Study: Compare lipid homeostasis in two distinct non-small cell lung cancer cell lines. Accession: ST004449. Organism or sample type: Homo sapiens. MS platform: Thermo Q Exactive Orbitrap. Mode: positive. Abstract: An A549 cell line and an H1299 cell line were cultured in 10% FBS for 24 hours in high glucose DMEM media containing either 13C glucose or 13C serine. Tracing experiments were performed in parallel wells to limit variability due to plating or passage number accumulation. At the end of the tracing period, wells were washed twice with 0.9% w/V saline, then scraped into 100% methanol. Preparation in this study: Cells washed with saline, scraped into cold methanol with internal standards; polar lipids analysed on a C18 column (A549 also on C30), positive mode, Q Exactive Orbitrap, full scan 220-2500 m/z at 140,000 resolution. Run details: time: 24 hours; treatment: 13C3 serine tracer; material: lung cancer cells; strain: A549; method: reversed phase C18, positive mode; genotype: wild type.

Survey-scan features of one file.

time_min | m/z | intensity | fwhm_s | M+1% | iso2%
13.53 | 427.3219 | 5.0e5 | 8 | 61 | -
13.53 | 760.6664 | 5.0e5 | 99 | 56 | -
13.53 | 261.0878 | 4.4e5 | 237 | - | -
13.53 | 509.4919 | 3.4e5 | 4 | - | -
13.53 | 933.6343 | 3.2e5 | 7 | - | -
13.53 | 843.5821 | 3.2e5 | 21 | - | -
13.53 | 301.1407 | 2.8e5 | 269 | - | -
13.53 | 1056.9652 | 2.4e5 | 11 | - | -
13.53 | 846.5946 | 2.2e5 | 6 | - | -
13.53 | 767.5438 | 1.9e5 | 15 | - | -
13.55 | 837.1692 | 9.1e5 | 7 | 36 | -
13.55 | 426.3185 | 8.3e5 | 6 | 57 | -
13.55 | 889.6486 | 6.7e5 | 14 | - | -
13.55 | 916.6795 | 6.6e5 | 22 | - | -
13.55 | 872.7328 | 5.8e5 | 5 | - | -
13.55 | 1648.3435 | 4.5e5 | 5 | 141 | -
13.55 | 1272.9874 | 4.1e5 | 4 | 105 | -
13.55 | 866.1487 | 3.8e5 | 3 | - | -
13.55 | 823.1599 | 3.8e5 | 5 | - | -
13.55 | 975.6256 | 3.7e5 | 6 | - | -
13.55 | 762.6367 | 3.5e5 | 9 | - | -
13.55 | 634.6126 | 3.4e5 | 7 | 54 | -
13.55 | 605.4746 | 3.2e5 | 15 | - | -
13.55 | 1271.9855 | 3.2e5 | 3 | - | -
13.55 | 903.6547 | 2.9e5 | 6 | - | -
13.55 | 1231.0052 | 2.8e5 | 3 | 105 | -
13.55 | 549.4860 | 2.7e5 | 7 | - | -
13.55 | 1629.3668 | 2.6e5 | 3 | - | -
13.55 | 834.5984 | 2.0e5 | 11 | - | -
13.56 | 600.5192 | 1.7e6 | 11 | 46 | 14
13.56 | 836.1683 | 5.8e5 | 7 | - | -
13.56 | 792.5622 | 5.7e5 | 55 | - | -
13.56 | 1243.0098 | 5.1e5 | 3 | 126 | -
13.56 | 1179.7876 | 4.6e5 | 8 | - | -
13.56 | 857.6483 | 3.8e5 | 8 | - | -
13.56 | 636.6198 | 3.4e5 | 5 | - | -
13.56 | 704.6336 | 3.1e5 | 15 | - | -
13.56 | 794.7211 | 1.8e5 | 8 | - | -
13.58 | 796.6657 | 1.9e6 | 7 | 65 | 86
13.58 | 920.6398 | 1.2e6 | 9 | 69 | -
13.58 | 922.6504 | 1.2e6 | 9 | 33 | -
13.58 | 953.5849 | 6.9e5 | 10 | 76 | 45
13.58 | 698.2541 | 6.3e5 | 6 | 63 | 65
13.58 | 999.6716 | 4.8e5 | 8 | 82 | 91
13.58 | 1177.7826 | 3.5e5 | 6 | 99 | -
13.58 | 911.6498 | 2.6e5 | 5 | - | -
13.58 | 754.5360 | 2.4e5 | 9 | - | -
13.58 | 977.6298 | 2.3e5 | 6 | - | -
13.58 | 923.6053 | 2.2e5 | 7 | - | -
13.59 | 896.6317 | 2.1e6 | 9 | 68 | 25
13.59 | 758.5994 | 8.2e5 | 19 | - | -
13.59 | 824.5542 | 6.6e5 | 6 | 46 | -
13.59 | 733.5576 | 5.6e5 | 17 | - | -
13.59 | 951.5815 | 4.3e5 | 9 | - | -
13.59 | 919.8762 | 3.8e5 | 10 | 79 | -
13.59 | 728.6038 | 3.3e5 | 6 | - | -
13.59 | 1012.5449 | 3.1e5 | 10 | - | -
13.59 | 1009.5423 | 2.5e5 | 9 | - | -
13.59 | 624.5553 | 2.4e5 | 10 | - | -
13.59 | 355.2837 | 2.4e5 | 15 | - | -
13.59 | 830.6022 | 2.2e5 | 9 | - | -
13.59 | 968.8819 | 2.1e5 | 9 | - | -
13.59 | 226.9877 | 2.0e5 | 7 | - | -
13.59 | 706.5371 | 1.9e5 | 8 | - | -
13.61 | 939.8482 | 1.6e6 | 6 | 56 | 25
13.61 | 822.6353 | 1.5e6 | 10 | 47 | -
13.61 | 888.6459 | 1.2e6 | 15 | - | -
13.61 | 952.5840 | 5.0e5 | 9 | - | -
13.61 | 844.6193 | 4.1e5 | 5 | - | -
13.61 | 870.5702 | 3.3e5 | 6 | - | -
13.61 | 961.8314 | 3.3e5 | 7 | - | -
13.61 | 262.9813 | 3.0e5 | 274 | - | -
13.61 | 744.6719 | 3.0e5 | 47 | - | -
13.61 | 924.6057 | 2.5e5 | 9 | - | -
13.61 | 589.5185 | 2.4e5 | 10 | - | -
13.61 | 629.5107 | 2.4e5 | 12 | - | -
13.61 | 738.5889 | 2.3e5 | 36 | - | -
13.61 | 931.9141 | 1.9e5 | 8 | - | -
13.62 | 848.6534 | 1.4e6 | 10 | 40 | -
13.62 | 673.5893 | 1.1e6 | 23 | - | -
13.62 | 870.6340 | 3.8e5 | 18 | - | -
13.62 | 907.7715 | 2.0e5 | 9 | - | -
13.64 | 1011.5432 | 2.9e5 | 12 | - | -
13.64 | 876.7963 | 2.2e5 | 62 | - | -
13.65 | 759.6053 | 3.0e5 | 20 | - | -
13.65 | 825.6928 | 2.1e5 | 7 | - | -
13.65 | 547.5442 | 2.0e5 | 14 | - | -
13.65 | 1160.0046 | 2.0e5 | 3 | - | -
13.65 | 905.8292 | 1.9e5 | 9 | - | -
13.66 | 607.4696 | 1.4e6 | 5 | 43 | -
13.66 | 569.5132 | 7.9e5 | 5 | 42 | -
13.66 | 674.5920 | 5.8e5 | 21 | 33 | -
13.66 | 673.4981 | 5.6e5 | 7 | 43 | -
13.66 | 855.6639 | 4.1e5 | 10 | - | -
13.66 | 285.2421 | 3.3e5 | 8 | - | -
13.66 | 1368.3832 | 3.0e5 | 4 | 125 | -
13.66 | 850.5699 | 2.6e5 | 8 | - | -
13.66 | 649.4547 | 2.3e5 | 3 | - | -
13.66 | 289.2008 | 1.9e5 | 6 | - | -
13.66 | 359.3150 | 1.9e5 | 3 | - | -
13.66 | 342.3080 | 1.8e5 | 9 | - | -
13.68 | 806.6057 | 2.6e6 | 9 | 58 | -
13.68 | 828.5887 | 9.4e5 | 8 | 49 | -
13.68 | 633.5811 | 6.5e5 | 9 | 45 | -
13.68 | 691.5263 | 5.4e5 | 6 | 44 | -
13.68 | 820.5731 | 3.9e5 | 7 | - | -
13.68 | 512.3999 | 2.1e5 | 7 | - | -
13.69 | 686.5724 | 6.0e5 | 9 | 51 | -
13.71 | 815.5529 | 1.3e6 | 41 | - | -
13.71 | 810.6716 | 8.1e5 | 3 | - | -
13.71 | 808.6643 | 5.2e5 | 6 | - | -
13.71 | 636.6400 | 2.9e5 | 7 | - | -
13.71 | 848.7700 | 2.6e5 | 57 | - | -
13.71 | 443.2249 | 2.2e5 | 39 | - | -
13.71 | 876.5211 | 2.2e5 | 5 | - | -
13.72 | 649.6605 | 1.4e6 | 7 | 47 | -
13.72 | 818.5641 | 8.7e5 | 9 | 44 | -
13.72 | 782.7232 | 8.4e5 | 19 | 51 | -
13.72 | 665.6552 | 6.9e5 | 277 | 41 | -
13.72 | 786.6817 | 3.6e5 | 6 | - | -
13.72 | 360.3621 | 2.9e5 | 74 | - | -
13.72 | 637.6225 | 2.9e5 | 9 | - | -
13.72 | 722.5876 | 2.7e5 | 15 | - | -
13.72 | 904.8255 | 2.4e5 | 11 | - | -
13.72 | 850.7796 | 2.0e5 | 7 | - | -
13.74 | 744.5895 | 1.1e6 | 10 | 53 | -
13.74 | 708.3699 | 5.7e5 | 5 | - | -
13.74 | 753.4242 | 5.4e5 | 6 | - | -
13.74 | 766.5723 | 5.0e5 | 8 | - | -
13.74 | 811.6021 | 4.8e5 | 20 | - | -
13.74 | 877.7973 | 4.2e5 | 30 | - | -
13.74 | 845.8222 | 3.5e5 | 13 | - | -
13.74 | 755.4062 | 3.4e5 | 4 | - | -
13.74 | 834.5234 | 3.2e5 | 20 | - | -
13.74 | 950.9126 | 3.1e5 | 70 | - | -
13.74 | 544.4570 | 3.0e5 | 38 | - | -
13.74 | 659.5999 | 3.0e5 | 22 | - | -
13.74 | 855.8553 | 3.0e5 | 31 | 78 | -
13.74 | 411.3465 | 3.0e5 | 66 | - | -
13.74 | 516.2082 | 3.0e5 | 259 | - | -
13.74 | 933.9223 | 2.8e5 | 27 | - | -
13.74 | 423.2953 | 2.4e5 | 61 | - | -
13.74 | 717.5653 | 2.2e5 | 14 | - | -
13.74 | 573.4907 | 2.1e5 | 41 | - | -
13.74 | 859.5165 | 1.8e5 | 16 | - | -
13.75 | 715.6217 | 2.0e6 | 17 | 28 | -
13.75 | 363.2526 | 1.6e6 | 305 | - | -
13.75 | 846.6365 | 8.4e5 | 9 | 59 | -
13.75 | 1437.7148 | 6.9e5 | 4 | 56 | -
13.75 | 340.0039 | 5.7e5 | 6 | - | -
13.75 | 859.8721 | 5.4e5 | 10 | - | -
13.75 | 788.3084 | 5.2e5 | 5 | - | -
13.75 | 737.3988 | 5.0e5 | 5 | - | -
13.75 | 351.3615 | 4.8e5 | 6 | - | -
13.75 | 683.6084 | 4.6e5 | 226 | - | -
13.75 | 916.5557 | 4.2e5 | 8 | 71 | -
13.75 | 752.6757 | 3.7e5 | 19 | - | -
13.75 | 922.5155 | 3.3e5 | 9 | 73 | -
13.75 | 754.6184 | 3.3e5 | 9 | - | -
13.75 | 843.8160 | 2.9e5 | 46 | 76 | -
13.75 | 806.3396 | 2.8e5 | 4 | - | -
13.75 | 851.8439 | 2.8e5 | 21 | 80 | 95
13.75 | 847.8299 | 2.7e5 | 53 | 77 | 100
13.75 | 252.2865 | 2.3e5 | 3 | - | -
13.75 | 718.5379 | 2.3e5 | 12 | - | -
13.75 | 854.6011 | 2.2e5 | 9 | - | -
13.75 | 762.6359 | 1.8e5 | 4 | - | -
13.76 | 702.6221 | 1.8e6 | 279 | - | -
13.76 | 896.5882 | 7.8e5 | 9 | 61 | 56
13.76 | 854.6966 | 7.1e5 | 3 | - | -
13.76 | 602.5876 | 5.9e5 | 8 | 61 | -
13.76 | 881.5185 | 5.2e5 | 7 | 70 | 44
13.76 | 853.6912 | 4.8e5 | 5 | - | -
13.76 | 832.7095 | 4.8e5 | 3 | - | -
13.76 | 764.6752 | 4.6e5 | 15 | 58 | -
13.76 | 921.5138 | 3.4e5 | 13 | - | -
13.76 | 894.3583 | 3.1e5 | 5 | - | -
13.76 | 814.5481 | 2.9e5 | 20 | - | -
13.76 | 359.3149 | 2.5e5 | 217 | - | -
13.76 | 854.8528 | 2.5e5 | 15 | - | -
13.76 | 399.2503 | 2.0e5 | 230 | - | -
13.76 | 780.5521 | 1.9e5 | 9 | - | -
13.78 | 800.6521 | 1.6e6 | 16 | 45 | -
13.78 | 861.6805 | 1.4e6 | 9 | 74 | 64
13.78 | 735.5447 | 6.6e5 | 15 | - | -
13.78 | 642.5777 | 4.9e5 | 5 | - | -
13.78 | 857.8644 | 4.2e5 | 15 | 55 | -
13.78 | 338.3413 | 4.1e5 | 295 | - | -
13.78 | 644.5878 | 4.0e5 | 6 | - | -
13.78 | 349.2368 | 3.9e5 | 87 | - | -
13.78 | 579.5811 | 3.7e5 | 6 | - | -
13.78 | 876.6450 | 3.6e5 | 15 | 72 | -
13.78 | 880.8342 | 3.3e5 | 18 | - | -
13.78 | 861.8761 | 3.0e5 | 21 | - | -
13.78 | 837.7705 | 2.8e5 | 10 | - | -
13.78 | 986.8857 | 2.7e5 | 14 | - | -
13.78 | 620.5970 | 2.5e5 | 9 | - | -
13.78 | 403.1936 | 2.4e5 | 262 | - | -
13.78 | 846.8262 | 2.1e5 | 10 | - | -
13.79 | 691.6102 | 2.3e6 | 6 | 56 | 14
13.79 | 239.1058 | 9.8e5 | 309 | - | -
13.79 | 686.6557 | 9.5e5 | 6 | 65 | -
13.79 | 548.5035 | 6.3e5 | 7 | - | -
13.79 | 808.6188 | 6.0e5 | 14 | - | -
13.79 | 371.3577 | 4.8e5 | 29 | - | -
13.79 | 553.4590 | 4.4e5 | 7 | 47 | -
13.79 | 874.7862 | 3.8e5 | 62 | 75 | -
13.79 | 844.5825 | 3.4e5 | 12 | 61 | -
13.79 | 697.5941 | 3.1e5 | 22 | - | -
13.79 | 698.5944 | 2.7e5 | 13 | - | -
13.79 | 821.6004 | 2.5e5 | 45 | - | -
13.79 | 341.1567 | 2.2e5 | 17 | - | -
13.79 | 521.5294 | 2.0e5 | 9 | - | -
13.81 | 802.6245 | 1.7e6 | 14 | - | -
13.81 | 728.6763 | 9.0e5 | 6 | 49 | -
13.81 | 782.6805 | 5.3e5 | 6 | 60 | -
13.81 | 837.5346 | 4.9e5 | 41 | - | -
13.81 | 643.5842 | 3.6e5 | 16 | - | -
13.81 | 678.6400 | 3.2e5 | 5 | - | -
13.81 | 895.6796 | 3.1e5 | 5 | - | -
13.81 | 757.6335 | 2.7e5 | 9 | - | -
13.81 | 475.4145 | 2.5e5 | 4 | - | -
13.81 | 727.6815 | 2.3e5 | 11 | - | -
13.82 | 820.6628 | 1.2e6 | 6 | 63 | 101
13.82 | 800.6884 | 6.8e5 | 7 | - | -
13.82 | 798.6820 | 5.7e5 | 6 | 75 | -
13.82 | 836.7693 | 4.8e5 | 32 | - | -
13.82 | 780.6717 | 4.6e5 | 4 | 68 | -
13.82 | 736.5494 | 3.6e5 | 15 | - | -
13.82 | 769.6347 | 1.9e5 | 15 | - | -
13.82 | 315.2798 | 1.8e5 | 5 | - | -
13.84 | 633.4850 | 1.8e6 | 7 | 39 | 14
13.84 | 822.5992 | 1.1e6 | 11 | 55 | -
13.84 | 699.5146 | 6.9e5 | 8 | 42 | -
13.84 | 871.6306 | 5.4e5 | 5 | - | -
13.84 | 816.5565 | 4.5e5 | 29 | - | -
13.84 | 915.6652 | 4.0e5 | 9 | - | -
13.84 | 786.6372 | 2.8e5 | 8 | - | -
13.84 | 640.5926 | 2.4e5 | 15 | - | -
13.85 | 595.5289 | 1.6e6 | 7 | 53 | -
13.85 | 869.6253 | 5.6e5 | 6 | - | -
13.85 | 311.2576 | 5.3e5 | 8 | - | -
13.85 | 894.6834 | 4.9e5 | 12 | - | -
13.85 | 794.6427 | 3.8e5 | 7 | - | -
13.85 | 675.4705 | 3.7e5 | 6 | - | -
13.85 | 832.6204 | 3.5e5 | 7 | - | -
13.87 | 628.6023 | 1.3e6 | 7 | 52 | -
13.87 | 627.5346 | 4.7e5 | 10 | 46 | -
13.87 | 623.5009 | 4.2e5 | 6 | 53 | -
13.87 | 535.5083 | 3.1e5 | 14 | - | -
13.87 | 649.5159 | 2.8e5 | 5 | - | -
13.88 | 668.5948 | 1.1e6 | 7 | 58 | 55
13.88 | 803.6290 | 7.7e5 | 13 | - | -
13.88 | 630.6097 | 6.9e5 | 8 | 35 | -
13.88 | 646.6146 | 6.5e5 | 5 | 55 | -
13.88 | 662.5717 | 4.7e5 | 7 | 53 | -
13.88 | 361.2732 | 4.0e5 | 6 | - | -
13.88 | 913.6402 | 3.8e5 | 9 | - | -
13.88 | 667.5273 | 3.7e5 | 9 | - | -
13.88 | 849.6284 | 3.3e5 | 30 | - | -
13.88 | 965.8640 | 3.2e5 | 12 | 83 | -
13.88 | 872.6525 | 3.1e5 | 11 | 86 | -
13.88 | 642.4812 | 3.0e5 | 62 | - | -
13.88 | 575.5010 | 3.0e5 | 15 | - | -
13.88 | 875.6476 | 2.1e5 | 11 | - | -
13.89 | 922.6036 | 4.0e5 | 10 | 90 | 53
13.89 | 935.6826 | 1.9e5 | 5 | - | -
13.89 | 382.3007 | 1.9e5 | 34 | - | -
13.91 | 881.6246 | 6.2e5 | 6 | 57 | 95
13.91 | 896.6429 | 5.9e5 | 9 | - | -
13.91 | 826.5718 | 5.3e5 | 6 | 40 | -
13.91 | 848.6868 | 3.6e5 | 5 | - | -
13.91 | 946.6490 | 3.5e5 | 10 | 55 | -
13.91 | 905.6701 | 3.4e5 | 8 | 73 | 98
13.91 | 420.3187 | 1.9e5 | 29 | - | -
13.92 | 804.5889 | 1.7e6 | 7 | 51 | -
13.92 | 897.6433 | 7.2e5 | 9 | 45 | 40
13.92 | 921.6917 | 3.2e5 | 9 | - | -
13.92 | 955.6010 | 1.9e5 | 8 | - | -
13.92 | 771.6095 | 1.9e5 | 9 | - | -
13.94 | 846.5944 | 5.7e5 | 6 | - | -
13.94 | 911.6380 | 5.4e5 | 11 | - | -
13.94 | 848.6076 | 4.7e5 | 10 | - | -
13.94 | 662.5979 | 2.8e5 | 5 | - | -
13.95 | 824.6145 | 1.7e6 | 7 | 55 | -
13.95 | 826.6253 | 1.5e6 | 8 | 42 | -
13.95 | 622.6037 | 7.1e5 | 5 | 38 | -
13.95 | 430.8878 | 2.9e5 | 232 | - | -
13.95 | 788.6518 | 2.7e5 | 7 | - | -
13.95 | 938.6584 | 2.2e5 | 11 | - | -
13.95 | 876.6456 | 2.1e5 | 6 | 85 | -
13.96 | 868.6511 | 7.5e5 | 5 | 47 | -
13.96 | 620.5974 | 5.1e5 | 7 | 58 | -
13.96 | 686.5740 | 3.1e5 | 6 | 54 | -
13.96 | 857.7124 | 2.9e5 | 10 | 80 | 76
13.96 | 770.6037 | 2.6e5 | 16 | - | -
13.96 | 600.5556 | 2.5e5 | 7 | - | -
13.96 | 880.6759 | 2.4e5 | 8 | - | -
13.98 | 666.6373 | 1.0e6 | 6 | 38 | -
13.98 | 668.6475 | 7.9e5 | 6 | 34 | -
13.98 | 919.8788 | 4.2e5 | 7 | 64 | 40
13.98 | 912.6403 | 3.8e5 | 12 | - | -
13.98 | 887.7398 | 3.3e5 | 5 | 56 | 89
13.98 | 691.5275 | 3.2e5 | 5 | - | -
13.98 | 932.6794 | 2.3e5 | 6 | 77 | 84
13.99 | 849.6826 | 1.5e6 | 8 | - | -
13.99 | 908.6350 | 8.2e5 | 7 | 73 | 108
13.99 | 794.6061 | 4.3e5 | 7 | 51 | -
13.99 | 632.6249 | 2.5e5 | 3 | - | -
13.99 | 822.7501 | 2.4e5 | 59 | - | -
14.01 | 732.5892 | 7.2e5 | 7 | 44 | -
14.01 | 916.6796 | 4.5e5 | 10 | - | -
14.01 | 785.6217 | 4.1e5 | 13 | - | -
14.01 | 738.5898 | 2.3e5 | 74 | - | -
14.01 | 904.8311 | 1.9e5 | 24 | 65 | -
14.02 | 939.8487 | 1.8e6 | 7 | 64 | 24
14.02 | 874.6203 | 3.1e5 | 8 | - | -
14.02 | 961.8320 | 3.1e5 | 7 | 72 | -
14.04 | 850.6336 | 1.2e6 | 6 | 54 | 82
14.04 | 872.6136 | 4.4e5 | 8 | - | -
14.04 | 621.5449 | 4.4e5 | 8 | 44 | -
14.05 | 603.5345 | 2.4e6 | 10 | 45 | -
14.05 | 661.3924 | 2.1e6 | 8 | 55 | 20
14.05 | 768.4692 | 1.2e6 | 8 | 70 | 33
14.05 | 773.4248 | 1.0e6 | 9 | 70 | 31
14.05 | 659.5012 | 4.8e5 | 10 | 46 | -
14.05 | 725.5309 | 2.5e5 | 17 | - | -
14.07 | 832.2412 | 2.4e6 | 6 | 79 | 68
14.07 | 876.6905 | 5.6e5 | 8 | 66 | 84
14.07 | 365.3023 | 4.4e5 | 263 | - | -
14.07 | 809.6245 | 3.1e5 | 8 | - | -
14.07 | 836.7003 | 2.6e5 | 5 | - | -
14.08 | 602.4885 | 5.8e5 | 120 | - | -
14.08 | 789.3989 | 2.7e5 | 7 | - | -
14.08 | 830.6046 | 1.9e5 | 8 | - | -
14.10 | 667.5277 | 1.5e6 | 6 | 44 | 12
14.10 | 662.5723 | 1.3e6 | 6 | 42 | -
14.10 | 734.6046 | 3.1e5 | 8 | - | -
14.10 | 656.5972 | 2.7e5 | 11 | - | -
14.10 | 616.6035 | 2.6e5 | 7 | - | -
14.11 | 600.5562 | 2.7e5 | 7 | - | -
14.11 | 327.2891 | 1.8e5 | 5 | - | -
14.12 | 892.6796 | 2.1e6 | 10 | 55 | -
14.12 | 605.5123 | 7.1e5 | 7 | 36 | -
14.12 | 565.5190 | 6.0e5 | 17 | 49 | -
14.12 | 914.6621 | 5.7e5 | 10 | - | -
14.14 | 641.4788 | 6.3e5 | 61 | - | -
14.14 | 828.6393 | 2.8e5 | 13 | - | -
14.15 | 763.4694 | 1.5e6 | 5 | 40 | -
14.15 | 890.6609 | 8.8e5 | 17 | - | -
14.15 | 768.4252 | 5.0e5 | 6 | 40 | -
14.15 | 679.5854 | 4.5e5 | 49 | - | -
14.15 | 498.3840 | 4.1e5 | 47 | - | -
14.17 | 780.5884 | 1.7e6 | 9 | 48 | -
14.17 | 802.5706 | 5.8e5 | 10 | 49 | -
14.17 | 841.7187 | 3.6e5 | 10 | - | -
14.17 | 664.6234 | 2.0e5 | 5 | - | -
14.18 | 646.6133 | 9.6e5 | 7 | 59 | -
14.18 | 686.6051 | 6.4e5 | 5 | 61 | -
14.18 | 688.6132 | 4.2e5 | 6 | 34 | -
14.20 | 891.6645 | 5.6e5 | 17 | - | -
14.21 | 739.4125 | 1.4e6 | 6 | 34 | -
14.21 | 830.6637 | 7.3e5 | 14 | 48 | 16
14.21 | 744.3680 | 5.9e5 | 6 | 34 | -
14.21 | 693.5429 | 3.3e5 | 9 | - | -
14.21 | 1442.4015 | 2.0e5 | 4 | - | -
14.23 | 615.5797 | 1.7e6 | 6 | 40 | 12
14.23 | 692.6552 | 4.8e5 | 8 | 54 | -
14.23 | 732.6477 | 3.5e5 | 7 | 46 | -
14.23 | 1443.4040 | 3.0e5 | 5 | 124 | 97
14.23 | 815.6359 | 2.0e5 | 5 | - | -
14.23 | 271.1150 | 1.9e5 | 24 | - | -
14.24 | 601.4860 | 1.2e6 | 49 | - | -
14.24 | 776.6525 | 7.8e5 | 9 | 47 | -
14.24 | 688.5869 | 3.6e5 | 9 | 43 | -
14.24 | 965.8644 | 3.4e5 | 10 | 82 | -
14.26 | 634.6403 | 1.6e6 | 7 | 42 | 10
14.26 | 632.6336 | 1.0e6 | 7 | - | -
14.26 | 652.6501 | 9.0e5 | 7 | 38 | -
14.26 | 820.7398 | 8.7e5 | 35 | 58 | -
14.26 | 633.6370 | 7.1e5 | 6 | - | -
14.26 | 650.6445 | 4.9e5 | 7 | 67 | -
14.26 | 894.6428 | 3.9e5 | 5 | - | -
14.26 | 850.6565 | 3.8e5 | 3 | 58 | -
14.26 | 798.6365 | 2.7e5 | 11 | 58 | -
14.27 | 800.6524 | 1.2e6 | 9 | 41 | -
14.27 | 918.6942 | 9.0e5 | 12 | - | -
14.27 | 940.6769 | 2.6e5 | 12 | 57 | -
14.27 | 873.7514 | 2.6e5 | 6 | - | -
14.28 | 803.7012 | 1.5e6 | 7 | 58 | 89
14.28 | 760.6182 | 1.0e6 | 14 | 51 | -
14.30 | 631.5270 | 7.0e5 | 9 | 46 | -
14.30 | 626.5719 | 5.8e5 | 9 | - | -
14.30 | 757.6338 | 1.8e5 | 19 | - | -
14.31 | 854.6958 | 2.5e5 | 10 | - | -
14.31 | 808.6583 | 2.0e5 | 6 | - | -
14.31 | 247.1327 | 2.0e5 | 221 | - | -
14.33 | 856.6753 | 1.4e6 | 9 | 47 | 13
14.33 | 862.7022 | 1.1e6 | 6 | - | -
14.33 | 830.7111 | 6.8e5 | 6 | 56 | -
